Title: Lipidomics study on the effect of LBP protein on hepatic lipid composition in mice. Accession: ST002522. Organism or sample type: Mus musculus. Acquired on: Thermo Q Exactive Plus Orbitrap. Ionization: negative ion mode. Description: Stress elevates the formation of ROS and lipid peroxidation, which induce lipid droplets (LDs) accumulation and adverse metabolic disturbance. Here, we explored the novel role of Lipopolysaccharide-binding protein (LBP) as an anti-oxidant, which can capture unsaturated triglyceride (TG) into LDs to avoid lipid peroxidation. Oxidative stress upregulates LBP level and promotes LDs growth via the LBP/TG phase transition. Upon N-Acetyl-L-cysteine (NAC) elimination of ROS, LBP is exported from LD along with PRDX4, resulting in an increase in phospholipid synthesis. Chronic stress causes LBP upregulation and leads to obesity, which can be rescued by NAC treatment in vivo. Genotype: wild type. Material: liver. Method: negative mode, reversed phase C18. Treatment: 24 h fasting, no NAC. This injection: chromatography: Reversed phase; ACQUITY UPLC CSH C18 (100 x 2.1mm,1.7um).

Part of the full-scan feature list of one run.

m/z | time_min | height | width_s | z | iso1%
506.3522 | 4.17 | 9.7e4 | 10 | - | -
721.5804 | 4.17 | 9.1e4 | 19 | - | -
439.8885 | 4.17 | 7.5e4 | 25 | - | -
412.8520 | 4.17 | 7.4e4 | 16 | - | -
659.5073 | 4.17 | 7.3e4 | 7 | - | -
482.2921 | 4.17 | 6.4e4 | 6 | - | -
372.1376 | 4.17 | 6.2e4 | 11 | - | -
644.3164 | 4.17 | 6.1e4 | 8 | - | -
694.5674 | 4.17 | 6.0e4 | 11 | - | -
666.8426 | 4.17 | 5.8e4 | 29 | - | -
414.3047 | 4.19 | 9.6e5 | 10 | 1 | 24
502.2236 | 4.19 | 7.3e5 | 10 | 1 | 31
353.1638 | 4.19 | 6.7e5 | 12 | 1 | 23
390.8704 | 4.19 | 5.7e5 | 22 | 1 | 27
229.9369 | 4.19 | 3.9e5 | 23 | - | -
1470.1821 | 4.19 | 3.6e5 | 8 | 1 | 75
371.1530 | 4.19 | 3.1e5 | 12 | 1 | 24
363.8757 | 4.19 | 2.8e5 | 20 | - | -
373.2400 | 4.19 | 2.7e5 | 10 | 1 | 22
456.2184 | 4.19 | 2.3e5 | 11 | - | -
430.1136 | 4.19 | 1.8e5 | 12 | - | -
548.2967 | 4.19 | 1.4e5 | 15 | - | -
445.2753 | 4.19 | 1.4e5 | 8 | - | -
360.8807 | 4.19 | 1.3e5 | 20 | - | -
576.3289 | 4.19 | 1.2e5 | 14 | - | -
598.8556 | 4.19 | 1.2e5 | 26 | - | -
367.2853 | 4.19 | 1.2e5 | 23 | - | -
390.1271 | 4.19 | 1.0e5 | 11 | - | -
393.2778 | 4.19 | 1.0e5 | 10 | - | -
404.8819 | 4.19 | 9.6e4 | 25 | - | -
793.7115 | 4.19 | 9.4e4 | 8 | 1 | 56
834.5511 | 4.19 | 9.3e4 | 33 | - | -
807.5584 | 4.19 | 9.1e4 | 8 | - | -
835.5544 | 4.19 | 8.3e4 | 19 | - | -
358.1611 | 4.19 | 7.9e4 | 10 | - | -
570.2115 | 4.19 | 7.5e4 | 16 | - | -
417.1182 | 4.19 | 7.2e4 | 11 | - | -
257.9189 | 4.19 | 7.1e4 | 19 | - | -
500.2279 | 4.19 | 6.9e4 | 6 | - | -
575.3748 | 4.19 | 6.7e4 | 15 | - | -
